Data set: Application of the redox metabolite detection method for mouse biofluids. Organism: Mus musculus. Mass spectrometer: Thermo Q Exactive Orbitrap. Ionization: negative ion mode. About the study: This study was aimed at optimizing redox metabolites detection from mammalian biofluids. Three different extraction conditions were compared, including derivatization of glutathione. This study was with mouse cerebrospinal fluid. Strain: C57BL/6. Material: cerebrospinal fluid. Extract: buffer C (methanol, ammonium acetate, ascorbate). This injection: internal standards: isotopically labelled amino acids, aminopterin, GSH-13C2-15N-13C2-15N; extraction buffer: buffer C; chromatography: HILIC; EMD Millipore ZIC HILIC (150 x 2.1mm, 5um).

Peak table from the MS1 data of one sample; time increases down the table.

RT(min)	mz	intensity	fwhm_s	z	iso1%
6.81	261.006	3.6e4	13	-	-
6.81	427.054	3.3e4	3	-	-
6.81	166.041	3.0e4	89	-	-
6.81	294.180	3.0e4	35	-	-
6.81	92.026	2.7e4	35	-	-
6.81	102.028	2.6e4	6	-	-
6.81	269.212	2.5e4	6	-	-
6.81	321.211	2.4e4	3	-	-
6.81	274.026	2.2e4	3	-	-
6.81	361.023	2.1e4	3	-	-
6.81	407.064	2.1e4	5	-	-
6.83	641.023	2.8e4	14	-	-
6.84	129.025	8.3e4	9	-	-
6.84	151.002	5.3e4	26	-	-
6.84	129.013	5.2e4	17	-	-
6.84	423.040	4.8e4	26	-	-
6.84	125.900	3.5e4	12	-	-
6.84	366.990	2.9e4	15	-	-
6.84	627.027	2.6e4	11	-	-
6.84	601.028	2.5e4	17	-	-
6.84	257.240	2.4e4	17	-	-
6.84	409.001	2.2e4	13	-	-
6.86	365.011	3.5e4	17	-	-
6.86	372.972	8.1e4	31	1	19
6.86	361.040	7.4e4	15	-	-
6.86	151.026	7.1e4	17	-	-
6.86	191.033	7.1e4	6	-	-
6.86	225.186	3.6e4	18	-	-
6.86	404.046	2.9e4	19	-	-
6.86	309.280	2.2e4	8	-	-
6.86	180.990	2.0e4	6	-	-
6.89	171.067	4.3e4	92	-	-
6.89	304.068	3.3e4	14	-	-
6.89	207.139	2.9e4	23	-	-
6.89	157.051	2.3e4	12	-	-
6.89	222.099	2.2e4	6	-	-
6.89	123.009	2.1e4	8	-	-
6.89	112.041	2.0e4	24	-	-
6.91	129.015	8.2e4	8	-	-
6.91	135.945	7.4e4	75	-	-
6.91	128.997	7.3e4	86	-	-
6.91	102.056	4.8e4	107	-	-
6.91	388.973	2.1e4	9	-	-
6.94	185.082	3.8e4	87	-	-
6.94	143.047	2.2e4	11	-	-
6.96	257.982	8.6e4	3	-	-
6.96	306.986	5.6e4	3	-	-
6.96	191.028	2.2e5	8	-	-
6.96	129.024	2.2e5	6	-	-
6.96	94.984	8.6e4	6	-	-
6.96	232.925	4.1e4	3	-	-
6.96	183.103	3.0e4	65	-	-
6.96	298.944	3.0e4	3	-	-
6.96	149.061	2.9e4	6	-	-
6.96	169.098	2.9e4	39	-	-
6.96	180.990	2.7e4	6	-	-
6.96	212.018	2.5e4	14	-	-
6.96	275.998	2.3e4	17	-	-
6.96	201.114	2.3e4	15	-	-
6.96	136.975	2.2e4	8	-	-
6.96	268.237	2.1e4	5	-	-
6.99	129.026	4.3e4	6	-	-
6.99	134.048	3.7e4	9	-	-
7.01	152.996	1.3e5	15	-	-
7.01	173.057	2.9e4	14	-	-
7.01	234.984	2.7e4	13	-	-
7.01	194.082	2.7e4	30	-	-
7.01	165.997	2.7e4	29	-	-
7.04	187.098	9.3e4	17	-	-
7.04	305.213	3.3e4	40	-	-
7.04	183.987	2.3e4	30	-	-
7.04	178.096	2.2e4	14	-	-
7.04	298.937	2.0e4	4	-	-
7.04	211.134	2.0e4	8	-	-
7.06	318.967	3.5e4	37	-	-
7.06	93.019	2.3e4	12	-	-
7.06	327.181	2.1e4	7	-	-
7.08	257.982	4.7e4	3	-	-
7.08	306.986	4.2e4	3	-	-
7.08	298.943	2.3e4	6	-	-
7.09	192.973	4.9e4	47	-	-
7.09	134.047	4.4e4	9	-	-
7.09	244.046	3.0e4	15	-	-
7.09	228.052	2.6e4	9	-	-
7.09	330.047	2.6e4	5	-	-
7.09	157.051	2.2e4	11	-	-
7.09	107.934	2.1e4	18	-	-
7.09	121.041	2.0e4	26	-	-
7.11	116.072	1.7e5	21	-	-
7.11	152.981	1.2e5	51	-	-
7.11	215.020	5.5e4	17	-	-
7.11	191.011	3.7e4	6	-	-
7.11	348.030	2.8e4	17	-	-
7.11	200.020	2.6e4	12	-	-
7.11	132.868	2.5e4	14	-	-
7.11	100.004	2.3e4	18	-	-
7.11	304.990	2.2e4	24	-	-
7.11	222.915	2.1e4	8	-	-
7.14	122.086	2.3e5	17	-	-
7.14	365.037	6.5e4	39	-	-
7.14	198.955	5.2e4	54	-	-
7.14	162.960	4.2e4	38	-	-
7.14	265.056	3.4e4	15	-	-
7.16	347.026	1.5e5	32	-	-
7.16	306.985	9.1e4	4	-	-
7.16	257.981	8.3e4	4	-	-
7.16	275.041	3.8e4	15	-	-
7.16	298.943	2.6e4	5	-	-
7.16	124.041	2.5e4	23	-	-
7.16	155.072	2.5e4	50	-	-
7.16	221.182	2.2e4	5	-	-
7.16	144.976	2.0e4	18	-	-
7.19	93.019	3.8e4	11	-	-
7.19	125.900	3.3e4	18	-	-
7.19	113.061	3.0e4	50	-	-
7.19	211.134	2.0e4	6	-	-
7.19	151.077	2.0e4	23	-	-
7.21	159.030	2.0e5	17	-	-
7.21	178.096	2.9e4	17	-	-
7.21	100.041	2.7e4	30	-	-
7.24	228.932	5.1e4	41	-	-
7.24	255.019	3.6e4	37	-	-
7.24	94.993	3.0e4	69	-	-
7.24	191.028	2.6e4	6	-	-
7.24	184.968	2.4e4	36	-	-
7.24	96.970	2.0e4	17	-	-
7.26	409.043	1.6e5	3	-	-
7.26	332.063	1.5e5	3	-	-
7.26	408.060	1.1e5	3	-	-
7.26	390.049	7.8e4	3	-	-
7.26	257.981	7.4e4	3	-	-
7.26	390.037	6.6e4	3	-	-
7.26	330.047	6.5e4	3	-	-
7.26	427.054	6.4e4	3	-	-
7.26	426.070	6.2e4	3	-	-
7.26	302.052	5.5e4	3	-	-
7.26	298.944	3.3e4	3	-	-
7.26	408.047	2.7e4	3	-	-
7.26	407.063	2.6e4	3	-	-
7.26	389.053	2.1e4	14	-	-
7.26	124.991	2.3e5	11	-	-
7.26	128.035	1.8e5	38	-	-
7.26	86.000	8.9e4	39	-	-
7.26	306.985	7.0e4	3	-	-
7.26	137.967	6.9e4	47	-	-
7.26	122.968	6.6e4	50	-	-
7.26	406.044	5.4e4	3	-	-
7.26	105.936	4.8e4	75	-	-
7.26	174.041	4.5e4	21	-	-
7.26	134.047	4.5e4	18	-	-
7.26	116.960	4.2e4	87	-	-
7.26	107.050	3.2e4	63	-	-
7.26	131.072	2.8e4	63	-	-
7.26	426.938	2.2e4	5	-	-
7.26	333.059	2.0e4	8	-	-
7.29	110.025	1.0e5	80	-	-
7.29	90.971	8.9e4	69	-	-
7.29	188.940	6.5e4	48	-	-
7.29	206.950	4.1e4	45	-	-
7.29	125.097	2.5e4	24	-	-
7.29	92.026	2.1e4	17	-	-
7.31	117.019	2.0e5	38	-	-
7.31	130.015	1.7e5	56	-	-
7.31	101.061	1.6e5	41	-	-
7.31	332.063	1.2e5	6	-	-
7.31	133.087	6.2e4	93	-	-
7.31	145.124	3.4e4	87	-	-
7.31	117.056	3.1e4	44	-	-
7.31	112.040	2.3e4	9	-	-
7.33	408.060	7.9e4	7	-	-
7.34	93.035	1.1e5	72	-	-
7.34	140.978	6.5e4	48	-	-
7.34	72.993	5.5e4	192	-	-
7.34	289.037	4.3e4	5	-	-
7.34	304.036	4.1e4	6	-	-
7.34	156.943	3.9e4	48	-	-
7.34	136.975	3.3e4	23	-	-
7.34	204.914	2.8e4	41	-	-
7.34	405.048	2.7e4	8	-	-
7.34	199.134	2.4e4	17	-	-
7.36	200.018	5.0e4	17	-	-
7.36	398.058	4.3e4	16	-	-
7.36	125.900	3.2e4	15	-	-
7.36	164.981	3.1e4	56	-	-
7.36	304.048	2.3e4	12	-	-
7.36	249.043	2.3e4	14	-	-
7.36	207.012	2.0e4	6	-	-
7.39	305.032	1.5e5	18	-	-
7.39	106.023	1.1e5	18	-	-
7.39	228.013	9.9e4	21	-	-
7.39	218.036	8.7e4	12	-	-
7.39	320.043	7.8e4	11	-	-
7.39	306.986	6.6e4	5	-	-
7.39	257.981	5.0e4	5	-	-
7.39	154.948	4.8e4	63	-	-
7.39	107.024	4.8e4	12	-	-
7.39	208.993	4.5e4	17	-	-
7.39	159.066	3.7e4	18	-	-
7.39	279.036	3.6e4	14	-	-
7.39	364.053	3.6e4	16	-	-
7.39	319.047	2.3e4	11	-	-
7.39	221.155	2.1e4	7	-	-
7.41	297.047	1.9e5	47	-	-
7.41	120.070	1.5e5	18	-	-
7.41	233.031	6.3e4	18	-	-
7.41	173.082	2.4e4	18	-	-
7.41	96.009	2.0e4	14	-	-
7.44	96.978	1.1e5	17	-	-
7.44	208.035	4.5e4	18	-	-
7.44	149.046	4.3e4	20	-	-
7.44	199.098	2.6e4	29	-	-
7.44	289.987	2.2e4	10	-	-
7.44	123.057	2.0e4	11	-	-
7.46	420.040	5.0e4	20	-	-
7.46	93.001	4.3e4	53	-	-
7.46	199.000	2.1e4	20	-	-
7.46	405.060	2.1e4	12	-	-
7.49	236.005	1.1e5	39	-	-
7.49	262.065	4.0e4	24	-	-
7.49	127.040	3.1e4	32	-	-
7.49	337.206	2.3e4	5	-	-
7.49	460.331	2.2e4	4	-	-
7.49	116.983	2.2e4	8	-	-
7.49	159.103	2.1e4	18	-	-
7.49	322.059	2.1e4	14	-	-
7.49	297.244	2.0e4	15	-	-
7.51	162.041	1.6e5	33	-	-
7.51	151.061	1.2e5	14	-	-
7.51	171.030	6.1e4	39	-	-
7.51	409.044	6.1e4	5	-	-
7.51	212.076	5.5e4	20	-	-
7.51	257.982	3.6e4	6	-	-
7.51	100.004	3.5e4	20	-	-
7.51	258.921	3.4e4	23	-	-
7.51	302.053	3.1e4	6	-	-
7.51	380.048	2.7e4	24	-	-
7.51	213.144	2.1e4	8	-	-
7.51	243.051	2.1e4	20	-	-
7.51	351.075	2.0e4	8	-	-
7.51	153.092	2.0e4	20	-	-
7.54	180.067	2.5e5	20	1	12
7.54	165.020	2.1e5	71	-	-
7.54	142.999	1.7e5	18	-	-
7.54	395.969	1.1e5	6	-	-
7.54	306.986	5.5e4	7	-	-
7.54	298.048	2.8e4	12	-	-
7.54	111.045	2.4e4	17	-	-
7.54	189.091	2.3e4	17	-	-
7.56	103.004	1.0e5	20	-	-
7.56	191.039	4.7e4	32	-	-
7.56	134.047	3.9e4	18	-	-
7.56	137.025	2.8e4	60	-	-
7.56	132.030	2.3e4	32	-	-
7.59	88.003	3.5e4	6	-	-
7.59	116.080	3.3e4	32	-	-
7.59	404.046	3.1e4	21	-	-
7.59	105.056	2.1e4	6	-	-
7.59	299.045	2.0e4	11	-	-
7.59	294.010	2.0e4	12	-	-
7.61	259.046	1.2e5	20	-	-
7.62	74.994	3.0e4	56	-	-
7.62	386.035	2.9e4	17	-	-
7.62	403.062	2.4e4	14	-	-
7.62	131.018	2.4e4	15	-	-
7.62	137.105	2.1e4	9	-	-
7.63	290.955	5.0e4	13	-	-
7.64	166.055	1.9e5	24	-	-
7.64	222.765	1.6e5	9	-	-
7.64	408.061	1.4e5	3	-	-
7.64	390.050	1.3e5	3	-	-
7.64	306.986	1.3e5	3	-	-
7.64	257.982	1.3e5	3	-	-
7.64	390.038	1.3e5	3	-	-
7.64	169.850	1.1e5	9	-	-
7.64	305.033	9.0e4	4	-	-
7.64	167.852	8.2e4	9	-	-
7.64	408.048	6.3e4	5	-	-
7.64	406.045	6.1e4	3	-	-
7.64	136.975	4.4e4	5	-	-
7.64	389.053	3.7e4	3	-	-
7.64	172.025	3.2e4	44	-	-
7.64	313.005	3.2e4	8	-	-
7.64	303.037	3.0e4	3	-	-
7.64	236.980	2.9e4	5	-	-
7.64	171.848	2.7e4	9	-	-
7.64	293.998	2.5e4	5	-	-
7.64	275.014	2.4e4	5	-	-
7.64	201.114	2.2e4	23	-	-
7.67	224.763	1.2e5	12	-	-
7.67	254.934	9.6e4	11	-	-
7.67	119.050	3.5e4	74	-	-
7.67	337.042	3.3e4	9	-	-
7.69	288.957	6.0e4	11	-	-
7.69	252.936	8.6e4	17	-	-
7.69	269.962	7.1e4	9	-	-
7.69	151.997	5.9e4	20	-	-
7.69	220.767	5.8e4	17	-	-
7.69	287.973	3.4e4	8	-	-
7.69	178.096	2.7e4	17	-	-
7.69	199.098	2.6e4	9	-	-
7.69	131.072	2.3e4	14	-	-
7.69	254.882	2.2e4	6	-	-
7.69	96.009	2.0e4	18	-	-
7.71	271.960	5.9e4	12	-	-
7.71	304.681	2.1e4	8	-	-
7.72	93.035	1.2e5	35	-	-
7.72	142.917	9.2e4	18	-	-
7.72	140.920	9.2e4	15	-	-
7.72	111.020	3.7e4	23	-	-
7.72	107.050	3.5e4	21	-	-
7.72	289.971	3.2e4	8	-	-
7.72	125.900	2.7e4	6	-	-
7.72	134.047	2.6e4	6	-	-
7.72	199.000	2.6e4	11	-	-
7.72	221.182	2.3e4	11	-	-
7.72	260.944	2.1e4	9	-	-
7.72	248.003	2.0e4	10	-	-
7.74	359.024	7.1e4	9	-	-
7.74	178.815	1.2e5	18	-	-
7.74	185.007	8.3e4	12	-	-
7.74	376.050	6.8e4	14	-	-
7.74	180.813	5.2e4	15	-	-
7.77	176.817	6.8e4	17	-	-
7.77	141.018	4.2e4	15	-	-
7.77	392.046	2.8e4	12	-	-
7.77	160.025	2.0e4	8	-	-
7.79	134.048	5.0e4	12	-	-
7.79	344.976	4.4e4	15	-	-
7.79	88.041	3.0e4	62	-	-
7.79	86.025	2.5e4	14	-	-
7.79	124.040	2.4e4	6	-	-
7.82	110.025	1.3e5	21	-	-
7.82	287.052	4.8e4	13	-	-
7.82	247.994	3.7e4	9	-	-
7.82	187.098	3.3e4	20	-	-
7.82	199.134	2.4e4	12	-	-
7.82	121.041	2.1e4	17	-	-
7.82	223.134	2.1e4	9	-	-
7.82	562.065	2.0e4	11	-	-
7.84	390.049	6.0e4	11	-	-
7.84	380.065	2.3e5	4	1	12
7.84	362.054	1.3e5	13	-	-
7.84	189.021	1.1e5	18	-	-
7.84	96.978	9.4e4	30	-	-
7.84	277.037	9.2e4	5	-	-
7.84	380.052	9.2e4	5	-	-
7.84	391.033	9.1e4	4	-	-
7.84	378.049	7.8e4	18	-	-
7.84	86.000	7.2e4	11	-	-
7.84	397.009	6.6e4	11	-	-
7.84	379.069	5.6e4	6	-	-
7.84	409.043	5.6e4	4	-	-
7.84	408.060	5.5e4	3	-	-
7.84	201.041	5.2e4	26	-	-
7.84	257.982	4.1e4	7	-	-
7.84	100.988	4.0e4	15	-	-
7.84	390.037	3.9e4	5	-	-
7.84	305.032	3.4e4	6	-	-
7.84	242.951	3.3e4	12	-	-
7.84	749.067	3.2e4	8	-	-
7.84	125.900	3.0e4	8	-	-
7.84	241.145	2.9e4	6	-	-
7.84	174.041	2.9e4	9	-	-
7.84	152.035	2.7e4	14	-	-
7.84	302.052	2.6e4	3	-	-
7.84	319.048	2.6e4	5	-	-
7.84	149.009	2.6e4	8	-	-
7.84	377.053	2.6e4	13	-	-
7.86	306.985	5.0e4	5	-	-
7.87	377.035	2.2e5	32	-	-
7.87	406.998	1.2e5	18	-	-
7.87	266.931	9.8e4	20	-	-
7.87	362.987	8.6e4	17	1	17
7.87	365.014	8.1e4	18	-	-
7.87	371.067	4.7e4	49	-	-
7.87	450.948	3.7e4	12	-	-
7.87	117.056	3.0e4	8	-	-
7.87	593.013	2.9e4	18	-	-
7.87	474.986	2.9e4	8	-	-
7.87	336.901	2.8e4	11	-	-
7.87	123.056	2.5e4	6	-	-
7.87	272.022	2.1e4	6	-	-
7.87	261.006	2.0e4	3	-	-
7.87	466.954	2.0e4	8	-	-
7.89	350.043	1.8e5	22	-	-
7.89	154.999	1.3e5	31	-	-
7.89	264.933	1.0e5	21	-	-
7.89	160.962	8.5e4	19	-	-
7.89	431.031	5.6e4	8	-	-
7.89	408.995	5.0e4	18	-	-
7.89	536.057	5.0e4	12	1	29
7.89	452.946	4.1e4	12	-	-
7.89	201.802	3.8e4	8	-	-
7.89	109.041	3.4e4	23	-	-
7.89	100.041	3.1e4	33	-	-
7.89	247.063	2.3e4	9	-	-
7.89	265.164	2.2e4	8	-	-
7.89	257.239	2.1e4	5	-	-
7.89	261.043	2.1e4	12	-	-
7.92	103.000	1.2e5	11	-	-
